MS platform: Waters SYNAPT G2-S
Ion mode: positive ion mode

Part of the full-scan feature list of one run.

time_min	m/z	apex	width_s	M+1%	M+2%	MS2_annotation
0.99	229.155	2.0e5	31	11	1
0.99	130.050	7.3e3	25	-	-
0.99	290.135	4.6e3	17	-	-
0.99	240.095	3.5e3	28	-	-
0.99	226.119	3.3e3	15	-	-
0.99	240.109	3.1e3	20	-	-
0.99	469.104	2.5e3	12	-	-
1.05	146.081	2.4e4	16	-	-
1.05	340.102	1.7e4	23	17	-
1.05	262.128	1.4e4	16	-	-
1.05	231.145	9.0e3	16	-	-
1.05	202.119	8.1e3	16	-	-
1.05	139.003	5.7e3	16	-	-
1.05	215.139	5.5e3	16	-	-
1.05	235.119	4.7e3	12	-	-
1.05	407.114	2.7e3	15	-	-
1.05	248.149	2.5e3	25	-	-
1.11	160.108	5.1e4	15	6	-
1.11	367.150	3.4e4	20	18	-
1.11	344.059	1.6e4	15	-	-
1.11	204.135	1.3e4	15	-	-
1.11	136.076	7.3e3	15	-	-
1.11	101.060	5.3e3	15	-	-
1.11	165.055	4.5e3	15	-	-
1.11	119.049	4.4e3	15	-	-
1.11	123.044	4.0e3	15	-	-
1.11	182.081	3.9e3	20	-	-
1.11	100.076	3.9e3	23	-	-
1.11	389.131	3.4e3	20	-	-
1.18	241.155	4.1e4	28	13	2
1.18	231.084	1.4e4	16	-	-
1.18	216.033	1.0e4	16	-	-
1.18	262.038	9.8e3	16	-	-
1.18	284.020	7.4e3	16	-	-
1.18	247.108	3.9e3	15	-	-
1.18	306.002	3.2e3	12	-	-
1.18	204.063	2.7e3	16	-	-
1.24	170.093	1.4e4	21	-	-
1.24	171.088	8.7e3	20	-	-
1.24	247.129	7.4e3	16	-	-
1.24	245.161	6.8e3	16	-	-
1.24	121.065	2.5e3	16	-	-
1.32	326.087	2.1e4	13	-	-
1.32	136.040	1.6e4	16	10	-
1.32	367.063	5.9e3	21	-	-
1.32	151.062	5.7e3	16	-	-
1.32	154.050	5.0e3	16	-	-
1.32	150.055	4.5e3	16	-	-
1.32	348.068	3.8e3	13	-	-
1.32	300.107	3.1e3	16	-	-
1.32	260.058	2.5e3	16	-	-
1.38	153.066	1.2e5	16	7	-
1.38	174.124	9.8e4	20	8	-
1.38	173.079	2.3e4	16	7	-
1.38	183.051	1.9e4	16	-	-
1.38	330.060	6.3e3	16	-	-
1.38	196.097	6.2e3	13	-	-
1.38	187.058	5.3e3	20	-	-
1.38	110.060	3.7e3	16	-	-
1.38	104.071	3.2e3	16	-	-
1.38	137.060	2.8e3	24	-	-
1.38	261.097	2.8e3	20	-	-
1.46	182.068	2.3e4	15	-	-
1.46	168.063	1.1e4	12	-	-
1.46	166.050	7.2e3	15	-	-
1.46	144.066	7.0e3	15	-	-
1.46	184.059	4.7e3	15	8	41
1.46	181.050	4.0e3	12	-	-
1.46	149.022	2.6e3	20	-	-
1.51	276.144	2.0e4	12	14	-
1.51	257.113	1.3e4	16	-	-
1.51	239.101	1.2e4	16	-	-
1.51	343.062	8.5e3	16	-	-
1.51	232.064	5.0e3	25	-	-
1.57	260.149	2.8e4	15	-	-
1.57	124.051	1.7e4	32	-	-
1.57	203.081	1.6e4	12	-	-	C11H11N2O2+
1.57	407.115	1.3e4	12	-	-
1.57	175.087	8.5e3	12	-	-
1.57	130.065	5.4e3	20	-	-
1.57	322.039	4.4e3	12	-	-
1.57	158.061	3.8e3	20	-	-
1.57	157.077	3.8e3	12	-	-
1.57	169.061	3.5e3	24	-	-
1.57	122.024	2.8e3	12	-	-
1.57	145.050	2.7e3	15	-	-
1.65	167.057	1.3e5	20	-	-
1.65	154.050	9.0e3	25	-	-
1.65	252.073	7.8e3	28	9	-
1.65	384.115	7.7e3	25	20	-	C14H18N5O8+
1.71	180.088	1.1e5	21	-	-	C7H10N5O+
1.71	262.165	4.8e4	13	-	-
1.71	223.106	2.1e4	25	-	-
1.71	152.032	1.7e4	28	-	-
1.71	151.061	6.7e3	32	-	-
1.71	245.150	6.4e3	25	-	-
1.71	197.067	5.7e3	17	-	-
1.71	201.074	5.7e3	20	-	-
1.71	212.090	5.1e3	37	-	-
1.71	240.085	3.1e3	21	-	-
1.79	120.081	1.5e5	17	8	-
1.79	231.084	1.0e5	13	-	-
1.79	367.149	4.7e4	17	-	-
1.79	166.086	2.2e4	17	-	-
1.79	103.054	1.6e4	17	-	-
1.79	288.144	1.5e4	12	-	-
1.79	253.116	1.5e4	24	-	-
1.79	285.144	8.9e3	17	-	-
1.79	384.187	8.2e3	17	-	-
1.79	118.086	8.1e3	17	-	-
1.79	238.107	7.5e3	20	-	-
1.79	204.087	6.2e3	17	-	-
1.79	137.046	5.9e3	20	-	-
1.79	192.065	4.8e3	17	-	-
1.79	209.092	3.6e3	17	-	-
1.79	366.177	3.0e3	21	-	-
1.79	310.130	2.7e3	12	-	-
1.79	256.117	2.7e3	24	-	-
1.79	251.101	2.6e3	25	-	-
1.85	181.072	4.6e5	17	3	1	Theobromine, C7H8N4O2 [M+H]+
1.85	290.160	2.7e5	13	12	-
1.85	121.029	5.4e4	20	-	-
1.85	279.134	2.8e4	13	-	-
1.85	303.095	2.5e4	12	16	-
1.85	217.105	1.8e4	13	-	-
1.85	227.103	1.4e4	20	-	-
1.85	223.096	1.4e4	16	-	-
1.85	130.050	1.3e4	24	-	-
1.85	184.097	1.3e4	21	-	-
1.85	163.061	1.1e4	24	-	-
1.85	401.141	9.9e3	17	22	-
1.85	240.123	9.4e3	17	-	-
1.85	213.075	8.0e3	20	-	-
1.85	274.165	7.8e3	24	22	-
1.85	116.071	6.8e3	17	-	-
1.85	255.084	6.6e3	20	-	-
1.85	381.078	6.2e3	12	-	-
1.85	107.049	6.1e3	17	-	-
1.85	196.096	5.8e3	20	-	-
1.85	221.092	5.5e3	29	-	-
1.85	192.102	5.2e3	20	-	-
1.85	153.054	4.7e3	17	-	-
1.85	194.118	4.7e3	17	-	-
1.85	180.065	4.5e3	17	-	-
1.85	165.055	4.3e3	32	-	-
1.85	200.071	4.0e3	25	-	-
1.85	264.087	3.5e3	17	-	-
1.85	224.092	2.7e3	41	-	-
1.93	275.111	7.3e4	24	-	-
1.93	247.129	6.3e4	16	-	-
1.93	132.044	5.1e4	16	-	-
1.93	207.110	4.2e4	16	-	-
1.93	201.123	3.4e4	16	-	-
1.93	209.128	3.0e4	20	-	-
1.93	195.113	1.6e4	20	-	-
1.93	126.091	1.6e4	16	-	-
1.93	301.138	1.4e4	20	-	-
1.93	156.077	8.6e3	16	-	-
1.93	171.063	8.6e3	20	-	-
1.93	229.118	7.9e3	20	-	-
1.93	283.128	7.9e3	29	-	-
1.93	137.060	7.6e3	25	-	-
1.93	157.084	5.7e3	24	-	-
1.93	164.071	5.7e3	16	-	-
1.93	211.108	5.2e3	29	-	-
1.93	269.111	4.8e3	16	-	-
1.93	172.097	4.7e3	20	-	-
1.93	173.056	4.2e3	24	-	-
1.93	254.102	4.0e3	20	-	-
1.93	267.133	3.4e3	16	-	-
1.93	155.070	3.2e3	16	-	-
1.93	163.075	3.0e3	32	-	-
1.93	274.091	2.8e3	29	-	-
1.93	205.086	2.8e3	44	-	-
1.93	131.050	2.6e3	29	-	-
1.99	188.071	4.9e5	29	-	-	C11H10NO2+
1.99	146.060	2.1e5	17	-	-
1.99	316.175	1.7e5	12	-	-	C15H26NO6+
1.99	302.196	9.0e4	17	15	-
1.99	151.039	8.4e4	12	-	-
1.99	399.125	6.9e4	17	15	9
1.99	205.097	6.0e4	25	-	-
1.99	118.065	5.5e4	17	-	-
1.99	163.039	3.3e4	12	-	-
1.99	344.206	2.7e4	17	19	-
1.99	132.102	2.1e4	12	-	-
1.99	295.165	1.8e4	17	-	-
1.99	277.117	1.2e4	17	-	-
1.99	245.099	1.2e4	12	-	-
1.99	123.044	9.4e3	17	-	-
1.99	281.149	8.9e3	25	-	-
1.99	286.139	7.6e3	16	-	-
1.99	150.055	7.1e3	12	-	-
1.99	115.055	6.3e3	37	-	-
1.99	326.086	5.9e3	24	-	-
1.99	134.060	5.7e3	20	-	-
1.99	165.091	5.5e3	25	-	-
1.99	213.124	5.1e3	25	-	-
1.99	198.113	4.4e3	17	-	-
1.99	162.022	4.0e3	20	-	-
1.99	160.076	4.0e3	24	-	-
1.99	194.081	3.8e3	25	-	-
1.99	183.113	3.8e3	29	-	-
1.99	269.150	3.7e3	25	-	-
1.99	167.069	3.7e3	20	-	-
1.99	325.175	3.6e3	24	-	-
1.99	128.070	3.0e3	12	-	-
1.99	183.101	2.9e3	57	-	-
1.99	117.070	2.8e3	37	-	-
1.99	359.131	2.8e3	41	-	-
2.05	211.058	1.4e5	20	-	-
2.05	385.146	5.7e4	20	18	-
2.05	281.113	4.9e4	12	15	-
2.05	162.055	3.0e4	16	-	-
2.05	235.108	2.3e4	16	-	-
2.05	317.119	1.7e4	16	-	-
2.05	114.091	1.4e4	34	-	-
2.05	210.113	1.3e4	16	-	-
2.05	180.101	7.6e3	20	-	-
2.05	227.125	7.6e3	29	-	-
2.05	127.039	5.9e3	17	-	-
2.05	427.156	5.9e3	17	-	-
2.05	439.156	5.1e3	25	-	-
2.05	204.068	4.0e3	17	-	-
2.05	327.141	3.9e3	20	-	-
2.05	236.091	3.9e3	24	-	-
2.05	441.172	3.6e3	41	-	-
2.05	289.125	2.9e3	20	-	-
2.05	186.058	2.9e3	20	-	-
2.05	244.155	2.8e3	32	-	-
2.05	208.097	2.6e3	57	-	-
2.13	288.180	2.9e4	12	-	-
2.13	387.161	8.4e3	25	-	-
2.13	147.044	6.7e3	29	-	-
2.13	379.099	4.0e3	17	-	-
2.13	195.064	3.9e3	12	-	-
2.13	259.114	3.6e3	20	-	-
2.13	218.082	2.9e3	29	-	-
2.13	227.139	2.8e3	20	-	-
2.13	149.060	2.8e3	46	-	-
2.19	381.115	1.2e4	22	21	-
2.19	393.078	7.4e3	36	-	-
2.19	263.102	6.4e3	29	-	-
2.19	197.128	6.3e3	20	-	-
2.19	403.156	6.3e3	29	-	-
2.19	156.102	6.0e3	32	-	-
2.19	325.125	5.9e3	25	-	-
2.19	203.081	4.6e3	25	-	-
2.19	311.146	4.4e3	42	16	-
2.19	243.084	3.5e3	42	-	-
2.19	133.101	3.5e3	66	-	-
2.19	257.098	3.4e3	29	-	-
2.19	325.085	3.1e3	20	-	-
2.19	145.064	2.8e3	34	-	-
2.19	249.113	2.7e3	22	-	-
2.27	130.050	1.5e6	13	-	-
2.27	265.118	9.4e5	13	-	-	C13H16N2O4 [M+H]+
2.27	136.076	2.0e5	13	-	-
2.27	129.066	1.9e5	13	-	-
2.27	247.108	1.5e5	13	-	-
2.27	147.077	1.1e5	13	-	-
2.27	330.191	4.6e4	13	-	-
2.27	219.113	4.4e4	22	-	-
2.27	243.134	3.1e4	17	-	-
2.27	207.065	8.6e3	41	-	-
2.27	158.097	6.2e3	24	-	-
2.27	421.109	4.5e3	20	-	-
2.27	225.072	4.3e3	17	-	-
2.27	429.206	4.0e3	24	-	-
2.33	118.065	3.2e5	17	7	-
2.33	340.103	6.9e4	25	-	-
2.33	152.071	6.4e4	17	-	-
2.33	164.071	4.9e4	17	-	-
2.33	344.206	3.2e4	17	-	-
2.33	300.180	2.2e4	20	-	-
2.33	177.055	1.6e4	17	-	-
2.33	397.109	1.4e4	12	-	-
2.33	123.044	1.4e4	20	-	-
2.33	350.086	1.2e4	37	-	-
2.33	145.029	8.9e3	13	-	-
2.33	180.066	8.1e3	17	-	-
2.33	309.083	6.3e3	12	-	-
2.33	134.060	4.2e3	17	-	-
2.33	271.077	4.2e3	20	-	-
2.33	251.139	3.0e3	20	-	-
2.33	246.075	2.9e3	32	-	-
2.33	385.110	2.8e3	29	-	-
2.41	130.066	5.2e4	20	10	-
2.41	340.175	2.9e4	20	-	-
2.41	225.111	1.9e4	12	-	-
2.41	423.162	1.1e4	16	25	-
2.41	158.061	1.0e4	20	-	-
2.41	285.126	6.4e3	24	-	-
2.41	139.076	5.4e3	24	-	-
2.41	174.054	4.8e3	32	-	-
2.41	247.131	4.5e3	20	-	-
2.41	221.079	3.9e3	24	-	-
2.41	179.107	3.7e3	20	-	-
2.41	138.092	3.6e3	53	-	-
2.41	149.096	3.6e3	52	-	-
2.41	339.106	3.3e3	25	-	-
2.41	207.138	3.3e3	20	-	-
2.41	167.106	2.6e3	41	-	-
2.41	161.096	2.6e3	37	-	-
2.41	373.147	2.6e3	45	-	-
2.47	146.060	1.4e4	17	-	-
2.47	229.105	1.3e4	20	-	-
2.47	326.196	7.8e3	29	-	-
2.47	237.074	6.1e3	36	-	-
2.47	309.131	3.7e3	32	-	-
2.47	276.126	3.3e3	32	-	-
2.47	427.193	3.0e3	25	-	-
2.47	227.125	2.9e3	29	-	-
2.53	243.121	3.4e4	12	-	-
2.53	267.121	1.5e4	20	-	-
2.53	239.089	1.2e4	15	-	-
2.53	367.136	1.2e4	15	-	-
2.53	316.212	8.8e3	15	-	-
2.53	269.136	4.6e3	29	-	-
2.53	191.106	4.1e3	24	-	-
2.53	121.102	2.5e3	66	-	-
2.61	369.152	1.3e5	17	14	-
2.61	302.196	1.9e4	20	-	-
2.61	470.201	7.3e3	20	-	-
2.61	135.117	6.5e3	17	-	-
2.61	193.121	5.7e3	17	-	-
2.61	211.144	5.5e3	29	-	-
2.61	107.049	4.3e3	29	-	-
2.61	107.086	4.3e3	17	-	-
2.61	306.097	3.9e3	17	-	-
2.67	130.050	7.3e4	13	-	-
2.67	232.986	3.5e4	17	-	-
2.67	294.170	2.7e4	20	18	-
2.67	328.211	1.9e4	20	21	-
2.67	241.105	1.4e4	57	-	-
2.67	220.097	6.9e3	29	-	-
2.67	163.007	4.3e3	20	-	-
2.67	119.086	3.4e3	33	-	-
2.75	199.021	7.3e4	17	-	-
2.75	374.084	6.0e4	12	-	-
2.75	130.065	4.7e4	12	-	-
2.75	235.169	3.6e4	17	15	-
2.75	237.074	1.9e4	20	-	-
2.75	177.128	1.1e4	17	-	-
2.75	451.193	1.1e4	17	23	-
2.75	330.227	1.1e4	21	20	-
2.75	181.011	8.4e3	29	-	-
2.75	423.162	5.3e3	17	-	-
2.75	137.060	5.3e3	24	-	-
2.75	121.065	5.1e3	17	-	-
2.75	105.034	4.5e3	20	-	-
2.75	217.160	4.4e3	17	-	-
2.75	105.070	4.4e3	33	-	-
2.75	133.065	4.3e3	17	-	-
2.75	145.065	2.8e3	17	-	-
2.81	383.131	1.6e4	20	19	-
2.81	121.029	1.6e4	29	-	-
2.81	429.211	8.0e3	17	-	-
2.81	148.076	4.7e3	17	-	-
2.89	397.110	3.1e4	12	16	-
2.89	221.079	1.5e4	12	-	-
2.89	387.162	1.4e4	20	-	-
2.89	163.076	7.2e3	17	-	-
2.89	166.086	7.0e3	15	8	-
2.89	207.100	5.8e3	33	-	-
2.89	135.081	4.3e3	37	-	-
2.89	489.193	3.6e3	24	-	-
2.89	265.105	3.3e3	33	-	-
2.89	297.112	2.7e3	17	-	-
2.94	279.132	1.9e5	20	-	-
2.94	344.207	5.4e4	12	18	-
2.94	240.123	2.1e4	17	-	-
2.94	181.086	1.8e4	17	-	-
2.94	130.050	1.8e4	17	-	-
2.94	305.186	8.0e3	17	-	-
2.94	129.066	7.9e3	20	-	-
2.94	425.177	6.9e3	17	21	-
2.94	359.131	6.5e3	20	-	-
2.94	427.193	6.3e3	17	-	-
2.94	203.069	4.3e3	20	-	-
2.94	471.220	3.4e3	20	-	-
2.94	111.081	3.4e3	24	-	-
2.94	453.208	3.4e3	24	-	-
2.94	227.126	3.4e3	15	-	-
2.94	307.115	3.3e3	24	-	-
2.94	281.137	3.2e3	12	-	-
3.00	239.089	4.9e4	28	-	-
3.00	294.170	1.6e4	15	-	-
3.00	483.146	7.8e3	32	-	-
3.00	217.159	7.6e3	24	-	-
3.00	225.110	4.7e3	20	-	-
3.00	385.183	2.7e3	12	-	-
3.00	235.095	2.7e3	20	-	-
3.08	381.115	4.8e3	28	-	-
3.14	399.125	6.5e3	24	21	-
3.14	119.050	4.6e3	32	-	-
3.14	365.120	4.1e3	32	-	-
3.14	191.070	4.1e3	24	-	-
3.14	223.095	4.0e3	28	-	-
3.22	387.162	1.8e5	13	-	-	C16H28NaO9+
